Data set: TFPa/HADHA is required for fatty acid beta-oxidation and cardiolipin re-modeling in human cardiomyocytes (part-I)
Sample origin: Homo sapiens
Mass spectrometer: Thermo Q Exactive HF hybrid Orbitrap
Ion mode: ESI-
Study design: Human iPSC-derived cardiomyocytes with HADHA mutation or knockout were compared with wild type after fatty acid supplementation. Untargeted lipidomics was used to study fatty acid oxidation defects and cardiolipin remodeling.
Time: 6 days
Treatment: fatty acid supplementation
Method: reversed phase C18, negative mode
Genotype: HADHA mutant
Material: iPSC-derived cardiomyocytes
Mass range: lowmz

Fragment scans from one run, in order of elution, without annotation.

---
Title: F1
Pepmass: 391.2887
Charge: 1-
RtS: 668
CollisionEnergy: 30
productMz: [331.269, 267.137, 209.069, 335.043]
ab: [1000, 140, 122, 118]

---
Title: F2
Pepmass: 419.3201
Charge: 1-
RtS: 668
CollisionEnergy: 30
productMz: [216.928, 392.679, 331.269, 406.755]
ab: [1000, 368, 268, 234]

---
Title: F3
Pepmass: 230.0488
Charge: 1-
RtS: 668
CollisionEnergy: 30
productMz: [218.699, 184.043, 146.659, 129.575, 145.958]
ab: [1000, 545, 312, 284, 249]

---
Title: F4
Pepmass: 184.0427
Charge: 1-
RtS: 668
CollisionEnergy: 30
productMz: [184.043, 166.032, 76.969, 94.979, 182.027, 157.051, 148.021, 164.017]
ab: [1000, 138, 55, 26, 24, 8, 7, 6]

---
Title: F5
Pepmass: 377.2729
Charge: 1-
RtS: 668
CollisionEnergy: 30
productMz: [220.107, 271.272, 166.859, 314.871, 86.869]
ab: [1000, 550, 497, 463, 429]

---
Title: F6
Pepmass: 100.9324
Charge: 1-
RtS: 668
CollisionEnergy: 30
productMz: [100.932, 99.925]
ab: [1000, 583]

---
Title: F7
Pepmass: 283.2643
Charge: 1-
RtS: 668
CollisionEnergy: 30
productMz: [283.264, 283.339, 283.324, 283.166]
ab: [1000, 12, 6, 5]

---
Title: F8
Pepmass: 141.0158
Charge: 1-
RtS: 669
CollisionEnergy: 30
productMz: [92.575]
ab: [1000]

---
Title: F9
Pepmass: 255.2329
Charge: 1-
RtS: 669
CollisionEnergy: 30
productMz: [255.233, 255.297, 255.284, 255.151]
ab: [1000, 12, 7, 6]

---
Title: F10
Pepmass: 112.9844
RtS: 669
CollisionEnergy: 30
productMz: [95.950, 108.272, 88.270]
ab: [1000, 760, 706]

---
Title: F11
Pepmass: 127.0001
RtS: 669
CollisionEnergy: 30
productMz: [77.039, 106.274]
ab: [1000, 996]

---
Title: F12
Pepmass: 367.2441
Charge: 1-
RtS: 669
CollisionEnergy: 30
productMz: [202.986, 217.003, 124.374, 220.659, 126.545, 84.821]
ab: [1000, 575, 496, 456, 426, 403]

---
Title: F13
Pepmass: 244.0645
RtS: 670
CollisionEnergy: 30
productMz: [115.920, 184.043, 100.932, 158.974, 166.032, 217.900, 185.910, 132.922, 76.969, 196.202, 91.984]
ab: [1000, 802, 542, 371, 112, 88, 28, 16, 14, 13, 12]

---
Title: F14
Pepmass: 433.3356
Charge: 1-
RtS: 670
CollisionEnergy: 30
productMz: [331.269, 373.316, 283.263, 178.044]
ab: [1000, 779, 580, 489]

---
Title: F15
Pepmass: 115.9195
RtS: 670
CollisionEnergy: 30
productMz: [115.920, 99.924, 89.013]
ab: [1000, 257, 127]

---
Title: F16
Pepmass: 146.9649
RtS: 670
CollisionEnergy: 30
productMz: [98.211, 136.692, 88.491, 103.875]
ab: [1000, 989, 947, 843]

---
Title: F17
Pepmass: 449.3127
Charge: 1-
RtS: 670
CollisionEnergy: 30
productMz: [443.945, 232.853, 151.904, 248.169, 135.955]
ab: [1000, 932, 865, 794, 776]

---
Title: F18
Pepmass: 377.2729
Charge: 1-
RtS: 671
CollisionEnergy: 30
productMz: [218.700, 232.534, 107.483, 284.395, 207.464, 148.377, 94.480, 97.159]
ab: [1000, 555, 433, 427, 423, 397, 387, 378]

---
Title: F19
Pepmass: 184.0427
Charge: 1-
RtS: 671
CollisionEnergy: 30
productMz: [184.043, 166.032, 76.969, 94.979, 182.027, 113.925, 78.984, 164.016, 157.051]
ab: [1000, 142, 56, 33, 23, 7, 6, 5, 5]

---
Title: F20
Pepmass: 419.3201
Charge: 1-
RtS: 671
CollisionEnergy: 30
productMz: [217.523, 104.953, 320.847, 77.795, 150.994, 89.446]
ab: [1000, 466, 245, 244, 234, 228]

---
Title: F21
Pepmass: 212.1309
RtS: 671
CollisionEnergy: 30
productMz: [148.112, 146.097, 141.000, 92.049, 136.042, 156.012]
ab: [1000, 462, 321, 302, 225, 195]

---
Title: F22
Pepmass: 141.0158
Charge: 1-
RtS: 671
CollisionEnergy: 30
productMz: [138.185, 108.999, 85.112, 125.122, 114.045, 79.975, 86.054, 98.078, 130.894, 83.876, 111.043]
ab: [1000, 959, 892, 865, 830, 825, 815, 793, 790, 773, 723]

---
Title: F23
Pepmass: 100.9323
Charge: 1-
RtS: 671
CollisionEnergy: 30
productMz: [100.932, 99.925]
ab: [1000, 537]

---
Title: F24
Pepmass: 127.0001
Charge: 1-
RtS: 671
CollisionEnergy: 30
productMz: [115.141, 118.914, 84.029, 75.976]
ab: [1000, 910, 823, 819]

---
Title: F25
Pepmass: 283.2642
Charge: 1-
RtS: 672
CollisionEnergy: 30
productMz: [283.264, 70.814]
ab: [1000, 13]

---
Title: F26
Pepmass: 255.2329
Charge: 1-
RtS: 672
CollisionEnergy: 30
productMz: [255.233, 255.297, 255.283, 255.170]
ab: [1000, 10, 6, 5]

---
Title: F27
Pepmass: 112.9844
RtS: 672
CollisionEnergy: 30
productMz: [89.292, 102.447]
ab: [1000, 832]

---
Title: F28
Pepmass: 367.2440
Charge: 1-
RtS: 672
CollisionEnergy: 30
productMz: [217.004, 202.987, 307.030, 283.267]
ab: [1000, 989, 467, 436]

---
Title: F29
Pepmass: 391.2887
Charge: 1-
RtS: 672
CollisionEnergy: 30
productMz: [331.267, 216.523, 122.356, 155.409, 132.195, 192.929, 189.071, 106.663]
ab: [1000, 323, 87, 78, 75, 74, 72, 65]

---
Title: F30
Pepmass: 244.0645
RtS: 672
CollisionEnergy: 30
productMz: [115.920, 184.043, 100.932, 158.975, 217.901, 166.032, 116.927, 185.911, 235.880, 86.093]
ab: [1000, 786, 411, 390, 105, 105, 27, 19, 15, 13]

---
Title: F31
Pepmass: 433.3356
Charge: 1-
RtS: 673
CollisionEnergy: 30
productMz: [331.267, 127.000, 373.317, 368.906, 149.142, 309.225]
ab: [1000, 337, 309, 276, 273, 262]

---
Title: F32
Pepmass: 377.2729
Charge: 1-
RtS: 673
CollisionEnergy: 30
productMz: [284.202, 147.137, 164.017, 151.872]
ab: [1000, 969, 958, 786]

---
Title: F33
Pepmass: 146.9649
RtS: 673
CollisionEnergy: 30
productMz: [78.730, 105.591, 106.850]
ab: [1000, 997, 980]

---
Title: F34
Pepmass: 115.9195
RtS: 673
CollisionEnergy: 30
productMz: [115.920, 99.925, 89.013]
ab: [1000, 237, 187]

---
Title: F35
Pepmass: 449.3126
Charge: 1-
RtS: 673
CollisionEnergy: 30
productMz: [265.873, 72.271, 182.891, 70.354]
ab: [1000, 960, 959, 874]

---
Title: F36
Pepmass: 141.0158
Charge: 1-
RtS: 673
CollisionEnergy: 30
productMz: [99.005, 96.000, 130.039, 89.059, 88.033, 85.922, 117.961, 107.859, 128.047, 99.123]
ab: [1000, 801, 795, 763, 749, 729, 715, 692, 686, 682]

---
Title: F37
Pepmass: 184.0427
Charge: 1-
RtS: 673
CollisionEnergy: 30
productMz: [184.043, 166.032, 76.969, 94.979, 182.026, 164.016, 78.985]
ab: [1000, 139, 55, 38, 19, 10, 7]

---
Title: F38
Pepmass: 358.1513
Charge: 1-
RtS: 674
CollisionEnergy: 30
productMz: [184.043, 298.130, 166.032, 85.945]
ab: [1000, 678, 162, 27]

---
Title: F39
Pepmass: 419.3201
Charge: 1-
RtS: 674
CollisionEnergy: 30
productMz: [359.301, 104.953, 98.940, 200.015]
ab: [1000, 847, 778, 696]

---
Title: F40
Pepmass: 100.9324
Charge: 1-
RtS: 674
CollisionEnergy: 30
productMz: [100.932, 83.965]
ab: [1000, 5]

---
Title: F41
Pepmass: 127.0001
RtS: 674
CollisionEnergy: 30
productMz: [125.010, 79.133]
ab: [1000, 786]

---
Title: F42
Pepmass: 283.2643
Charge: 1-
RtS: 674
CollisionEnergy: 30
productMz: [283.264, 216.228]
ab: [1000, 6]

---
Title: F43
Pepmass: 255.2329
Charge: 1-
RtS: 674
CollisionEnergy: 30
productMz: [255.233, 255.297, 255.284, 255.150]
ab: [1000, 12, 7, 6]

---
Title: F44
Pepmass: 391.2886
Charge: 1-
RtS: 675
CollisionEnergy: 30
productMz: [331.269, 213.155, 373.993, 304.243, 386.165, 234.289, 102.963, 104.079]
ab: [1000, 878, 94, 94, 83, 79, 69, 68]

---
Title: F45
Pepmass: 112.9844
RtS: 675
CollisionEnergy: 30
productMz: [106.070, 95.951, 91.900, 95.050, 94.042, 100.136, 103.108, 96.969, 98.113, 73.034, 80.056, 79.078, 95.099, 94.072, 81.089, 78.975]
ab: [1000, 945, 914, 885, 882, 879, 875, 865, 854, 837, 821, 817, 782, 753, 701, 689]

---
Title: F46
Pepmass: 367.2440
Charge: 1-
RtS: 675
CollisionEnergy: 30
productMz: [217.004, 202.988, 174.993, 129.112, 115.943]
ab: [1000, 887, 583, 505, 444]

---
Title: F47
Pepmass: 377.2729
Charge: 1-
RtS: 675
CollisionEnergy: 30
productMz: [216.509, 196.528, 352.899, 252.524, 79.844, 77.172, 88.850, 217.433, 106.218, 86.767, 79.497, 119.836]
ab: [1000, 403, 398, 358, 344, 341, 339, 323, 318, 308, 306, 293]

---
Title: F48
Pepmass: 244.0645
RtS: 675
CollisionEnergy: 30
productMz: [115.920, 184.043, 100.932, 158.975, 166.032, 217.900, 132.922, 154.880, 189.055]
ab: [1000, 882, 404, 373, 116, 109, 26, 17, 14]

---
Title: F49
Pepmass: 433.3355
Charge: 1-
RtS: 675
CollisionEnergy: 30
productMz: [331.266, 119.946, 373.313, 103.924, 115.091]
ab: [1000, 655, 537, 483, 452]

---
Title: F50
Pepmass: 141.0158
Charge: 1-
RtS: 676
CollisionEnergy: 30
productMz: [120.980, 128.832, 103.040, 84.886, 103.979, 88.115, 79.902, 72.019, 74.029]
ab: [1000, 1000, 974, 824, 760, 694, 674, 636, 587]

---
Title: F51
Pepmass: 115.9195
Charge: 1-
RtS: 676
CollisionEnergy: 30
productMz: [115.920, 99.925, 89.013]
ab: [1000, 187, 130]
